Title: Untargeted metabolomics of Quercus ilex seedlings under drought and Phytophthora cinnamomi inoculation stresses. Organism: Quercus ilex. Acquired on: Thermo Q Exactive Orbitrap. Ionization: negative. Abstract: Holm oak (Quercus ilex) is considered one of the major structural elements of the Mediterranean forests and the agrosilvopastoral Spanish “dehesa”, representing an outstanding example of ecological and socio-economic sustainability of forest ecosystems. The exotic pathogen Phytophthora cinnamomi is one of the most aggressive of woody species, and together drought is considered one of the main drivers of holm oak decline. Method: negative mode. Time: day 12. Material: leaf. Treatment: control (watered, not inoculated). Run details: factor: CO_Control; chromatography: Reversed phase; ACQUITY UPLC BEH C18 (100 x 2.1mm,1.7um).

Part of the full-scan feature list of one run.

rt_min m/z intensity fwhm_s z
1.93 536.0697 3.3e6 12 2
1.94 784.0716 1.4e6 10 -
1.95 391.0304 2.0e6 10 2
1.97 783.0682 3.3e6 10 -
1.97 96.9601 3.1e6 6 -
1.97 142.9749 2.0e6 139 -
1.97 167.0348 1.6e6 15 1
1.98 204.9021 1.1e6 88 -
1.99 112.9815 1.9e6 5 -
1.99 205.0352 9.3e5 18 -
2.02 78.9589 5.7e6 5 -
2.02 314.9051 1.4e6 85 -
2.06 78.9590 6.1e6 3 -
2.06 232.9442 1.0e6 92 -
2.06 278.0279 8.7e5 12 1
2.06 411.0235 7.9e5 11 -
2.08 101.0243 8.3e5 44 -
2.10 89.0243 1.2e6 27 -
2.11 145.9306 1.4e6 100 -
2.13 78.9589 5.6e6 2 -
2.13 117.9286 1.9e6 73 -
2.14 284.9157 7.9e5 86 -
2.17 96.9601 2.4e6 1 -
2.17 117.9285 1.7e6 3 -
2.19 212.9107 9.1e5 68 -
2.21 117.9286 1.7e6 3 -
2.21 285.9083 9.8e5 90 1
2.22 114.9339 8.2e5 133 -
2.23 247.8577 9.1e5 77 -
2.23 309.8792 9.5e5 87 -
2.24 207.9310 5.1e6 96 -
2.25 198.9362 2.6e6 97 -
2.26 235.9259 6.8e6 100 -
2.26 113.9887 6.4e6 13 -
2.26 78.9589 6.0e6 7 -
2.26 241.8919 5.1e6 89 -
2.26 134.8945 1.2e6 68 -
2.30 117.9285 1.9e6 4 -
2.32 291.8744 1.0e6 70 -
2.33 117.9285 1.8e6 2 -
2.34 78.9590 5.8e6 4 -
2.34 239.9029 1.0e6 91 -
2.39 117.9285 1.8e6 7 -
2.40 78.9589 5.6e6 2 -
2.40 331.0668 8.7e5 9 1
2.44 78.9589 5.9e6 3 -
2.44 125.0242 2.4e6 7 -
2.48 125.0242 2.2e6 2 -
2.49 117.9286 1.7e6 9 -
2.50 78.9590 5.4e6 2 -
2.53 344.0700 9.2e5 11 -
2.54 78.9589 5.3e6 4 -
2.54 89.0243 1.2e6 11 -
2.55 343.0666 5.7e6 11 -
2.56 441.0439 1.5e6 10 1
2.61 78.9589 5.8e6 2 -
2.63 78.9590 5.2e6 1 -
2.67 117.9285 1.8e6 13 -
2.73 78.9589 5.4e6 2 -
2.76 78.9589 4.9e6 2 -
2.78 112.9819 2.1e6 14 -
2.84 117.9286 1.5e6 42 -
2.87 897.1879 1.5e6 5 1
2.88 131.0348 1.1e6 11 -
2.88 865.1982 9.0e6 7 1
2.88 963.1750 1.1e6 8 -
2.89 532.0489 2.2e6 5 2
2.89 78.9589 4.0e6 2 -
2.92 78.9590 3.6e6 8 -
2.92 538.0555 9.4e5 3 2
2.92 576.0529 1.8e6 3 2
2.93 680.1014 1.6e6 3 2
2.94 125.0242 2.2e6 50 -
2.94 401.0275 1.2e6 5 1
2.94 385.0774 1.0e6 6 1
2.94 425.0254 1.0e6 6 -
2.94 373.0537 5.6e6 4 1
2.94 368.0616 1.4e6 5 1
2.95 341.0429 6.8e6 4 1
2.95 423.0020 2.8e6 4 1
2.95 609.1246 2.0e6 4 1
2.95 899.2036 1.9e6 3 1
2.95 449.9888 1.6e6 5 1
2.95 351.0716 8.4e5 4 1
2.95 321.0612 1.6e6 7 1
2.96 100.9335 3.3e6 19 -
2.96 563.1611 2.6e6 3 1
2.96 113.9887 6.3e6 3 -
2.97 779.2458 3.0e6 3 1
2.97 435.0930 1.6e6 5 1
2.97 629.1069 1.2e6 8 1
2.98 112.9817 1.9e6 8 -
3.00 100.9335 3.0e6 9 -
3.00 377.1085 1.7e6 3 1
3.00 401.1085 1.5e6 3 1
3.01 473.1065 3.1e6 2 1
3.01 489.1225 1.4e6 2 1
3.01 411.1060 9.3e5 3 1
3.01 242.0669 2.0e6 3 1
3.03 113.9887 6.5e6 6 -
